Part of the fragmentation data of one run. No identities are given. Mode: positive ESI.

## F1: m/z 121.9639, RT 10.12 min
1) pic 80.938 / 44
2) pic 117.399 / 234
3) pic 121.966 / 999

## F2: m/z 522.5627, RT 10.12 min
1) pic 133.086 / 139
2) pic 184.901 / 76
3) pic 284.298 / 81
4) pic 357.003 / 107
5) pic 439.406 / 76
6) pic 465.254 / 104
7) pic 479.342 / 209
8) pic 520.493 / 74
9) pic 520.548 / 151
10) pic 522.560 / 999

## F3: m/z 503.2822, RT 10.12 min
1) pic 119.064 / 105
2) pic 164.014 / 98
3) pic 226.951 / 105
4) pic 399.233 / 92
5) pic 437.252 / 197
6) pic 457.287 / 225
7) pic 484.489 / 95
8) pic 501.342 / 244
9) pic 501.370 / 349
10) pic 503.282 / 999

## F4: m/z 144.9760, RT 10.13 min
1) pic 103.954 / 12
2) pic 121.965 / 999
3) pic 122.970 / 20
4) pic 123.962 / 38
5) pic 131.961 / 226

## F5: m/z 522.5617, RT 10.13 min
1) pic 89.058 / 120
2) pic 284.291 / 88
3) pic 479.324 / 160
4) pic 519.363 / 96
5) pic 519.392 / 93
6) pic 520.282 / 96
7) pic 520.453 / 85
8) pic 520.535 / 117
9) pic 520.582 / 218
10) pic 522.565 / 999

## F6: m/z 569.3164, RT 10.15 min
1) pic 89.063 / 69
2) pic 282.292 / 91
3) pic 284.299 / 87
4) pic 300.290 / 140
5) pic 310.311 / 67
6) pic 312.322 / 77
7) pic 549.383 / 67
8) pic 567.306 / 160
9) pic 567.351 / 73
10) pic 569.315 / 999

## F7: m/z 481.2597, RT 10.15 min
1) pic 124.940 / 53
2) pic 230.983 / 30
3) pic 287.000 / 30
4) pic 301.121 / 41
5) pic 311.132 / 55
6) pic 394.252 / 41
7) pic 466.860 / 36
8) pic 479.240 / 105
9) pic 479.330 / 202
10) pic 481.261 / 999

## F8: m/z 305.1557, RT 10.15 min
1) pic 186.107 / 40
2) pic 190.018 / 46
3) pic 212.238 / 46
4) pic 213.241 / 50
5) pic 219.124 / 54
6) pic 303.174 / 33
7) pic 303.275 / 35
8) pic 305.158 / 999

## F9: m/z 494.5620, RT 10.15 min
1) pic 80.947 / 54
2) pic 109.061 / 63
3) pic 188.107 / 71
4) pic 269.289 / 73
5) pic 285.181 / 87
6) pic 298.343 / 63
7) pic 324.892 / 54
8) pic 403.817 / 60
9) pic 454.325 / 54
10) pic 494.566 / 999

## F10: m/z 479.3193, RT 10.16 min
1) pic 98.984 / 229
2) pic 124.939 / 138
3) pic 133.085 / 135
4) pic 200.984 / 84
5) pic 209.084 / 87
6) pic 244.054 / 90
7) pic 319.898 / 96
8) pic 476.344 / 105
9) pic 476.385 / 132
10) pic 479.325 / 999

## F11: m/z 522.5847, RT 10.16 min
1) pic 177.113 / 383
2) pic 270.282 / 363
3) pic 387.461 / 393
4) pic 464.994 / 363
5) pic 479.336 / 343
6) pic 503.305 / 404
7) pic 512.959 / 363
8) pic 519.340 / 606
9) pic 520.494 / 525
10) pic 520.582 / 999

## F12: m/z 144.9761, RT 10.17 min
1) pic 85.035 / 11
2) pic 103.955 / 12
3) pic 121.965 / 999
4) pic 123.964 / 25
5) pic 131.960 / 204

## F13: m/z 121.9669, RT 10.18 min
1) pic 103.955 / 50
2) pic 121.966 / 999

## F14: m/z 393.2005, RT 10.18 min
1) pic 90.975 / 390
2) pic 158.950 / 475
3) pic 158.969 / 268
4) pic 226.951 / 317
5) pic 260.131 / 305
6) pic 268.068 / 280
7) pic 357.185 / 256
8) pic 381.283 / 329
9) pic 390.397 / 536
10) pic 391.193 / 999

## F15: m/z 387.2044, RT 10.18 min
1) pic 90.971 / 477
2) pic 177.108 / 388
3) pic 181.082 / 373
4) pic 198.029 / 373
5) pic 296.328 / 552
6) pic 319.994 / 477
7) pic 340.219 / 373
8) pic 341.194 / 626
9) pic 385.261 / 999
10) pic 385.296 / 641

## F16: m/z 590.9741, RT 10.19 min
1) pic 117.086 / 466
2) pic 369.371 / 447
3) pic 369.412 / 380
4) pic 370.309 / 361
5) pic 525.302 / 571
6) pic 587.408 / 371
7) pic 587.555 / 761
8) pic 588.557 / 999
9) pic 589.392 / 704
10) pic 589.452 / 447

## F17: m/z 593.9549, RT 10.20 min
1) pic 183.202 / 52
2) pic 447.303 / 41
3) pic 525.281 / 52
4) pic 527.281 / 46
5) pic 578.596 / 82
6) pic 590.559 / 41
7) pic 591.332 / 43
8) pic 591.383 / 53
9) pic 591.567 / 51
10) pic 593.952 / 999

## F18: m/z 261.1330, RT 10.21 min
1) pic 90.975 / 77
2) pic 126.029 / 51
3) pic 167.136 / 46
4) pic 175.057 / 60
5) pic 243.133 / 46
6) pic 259.119 / 70
7) pic 261.130 / 999

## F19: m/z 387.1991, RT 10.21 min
1) pic 177.108 / 122
2) pic 265.168 / 99
3) pic 284.157 / 67
4) pic 295.192 / 74
5) pic 296.331 / 77
6) pic 318.959 / 61
7) pic 336.690 / 61
8) pic 341.194 / 86
9) pic 385.245 / 122
10) pic 387.197 / 999

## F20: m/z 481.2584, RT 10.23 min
1) pic 175.027 / 33
2) pic 256.293 / 35
3) pic 263.973 / 40
4) pic 337.266 / 33
5) pic 339.269 / 36
6) pic 339.294 / 34
7) pic 432.350 / 33
8) pic 479.266 / 72
9) pic 479.324 / 436
10) pic 481.260 / 999

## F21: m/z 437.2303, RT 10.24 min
1) pic 98.982 / 334
2) pic 135.009 / 32
3) pic 147.011 / 26
4) pic 162.104 / 30
5) pic 169.195 / 35
6) pic 227.201 / 34
7) pic 234.022 / 34
8) pic 300.102 / 25
9) pic 435.220 / 25
10) pic 437.234 / 999

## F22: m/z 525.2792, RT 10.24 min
1) pic 174.096 / 116
2) pic 192.105 / 165
3) pic 246.288 / 128
4) pic 286.267 / 152
5) pic 298.350 / 128
6) pic 522.517 / 181
7) pic 522.594 / 999
8) pic 523.242 / 100
9) pic 523.276 / 152
10) pic 523.576 / 333

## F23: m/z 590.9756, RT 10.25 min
1) pic 226.948 / 222
2) pic 311.342 / 381
3) pic 427.418 / 298
4) pic 443.993 / 222
5) pic 525.293 / 243
6) pic 587.425 / 229
7) pic 587.563 / 736
8) pic 588.381 / 395
9) pic 588.554 / 999
10) pic 589.393 / 624

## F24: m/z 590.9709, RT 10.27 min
1) pic 168.076 / 250
2) pic 453.982 / 230
3) pic 525.280 / 410
4) pic 526.303 / 320
5) pic 582.461 / 275
6) pic 587.560 / 679
7) pic 588.544 / 999
8) pic 588.884 / 423
9) pic 589.392 / 403
10) pic 589.422 / 500

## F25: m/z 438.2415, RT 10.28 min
1) pic 98.984 / 999
2) pic 203.130 / 220
3) pic 216.000 / 156
4) pic 226.954 / 231
5) pic 227.203 / 145
6) pic 322.993 / 183
7) pic 379.223 / 172
8) pic 435.083 / 220
9) pic 436.170 / 150
10) pic 438.246 / 913

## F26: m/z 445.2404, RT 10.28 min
1) pic 148.021 / 127
2) pic 163.007 / 89
3) pic 341.197 / 142
4) pic 374.991 / 95
5) pic 399.228 / 181
6) pic 420.936 / 98
7) pic 442.231 / 92
8) pic 443.295 / 285
9) pic 443.332 / 344
10) pic 445.244 / 999

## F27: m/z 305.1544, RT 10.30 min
1) pic 87.974 / 88
2) pic 104.007 / 38
3) pic 147.004 / 43
4) pic 151.014 / 85
5) pic 168.042 / 88
6) pic 170.029 / 95
7) pic 190.019 / 43
8) pic 212.237 / 90
9) pic 261.018 / 43
10) pic 305.158 / 999

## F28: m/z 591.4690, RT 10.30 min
1) pic 258.803 / 387
2) pic 275.907 / 408
3) pic 310.309 / 365
4) pic 525.299 / 741
5) pic 526.273 / 483
6) pic 531.759 / 516
7) pic 588.565 / 376
8) pic 589.359 / 634
9) pic 589.428 / 999
10) pic 589.573 / 817

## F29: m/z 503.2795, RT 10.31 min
1) pic 145.120 / 72
2) pic 361.280 / 89
3) pic 364.340 / 75
4) pic 438.230 / 106
5) pic 457.261 / 77
6) pic 500.526 / 80
7) pic 500.566 / 99
8) pic 501.306 / 97
9) pic 501.383 / 138
10) pic 503.281 / 999

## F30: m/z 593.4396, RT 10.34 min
1) pic 133.090 / 588
2) pic 141.160 / 749
3) pic 155.181 / 676
4) pic 312.259 / 573
5) pic 370.822 / 705
6) pic 530.741 / 661
7) pic 590.398 / 911
8) pic 590.567 / 808
9) pic 591.391 / 999
10) pic 591.468 / 690

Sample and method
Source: Homo sapiens
Acquired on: maXis impact HD
Extract: 90% ethanol-water
Material: stool (fecal swab)
Method: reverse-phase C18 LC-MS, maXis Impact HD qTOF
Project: American Gut Phase 1 - Metabolomics
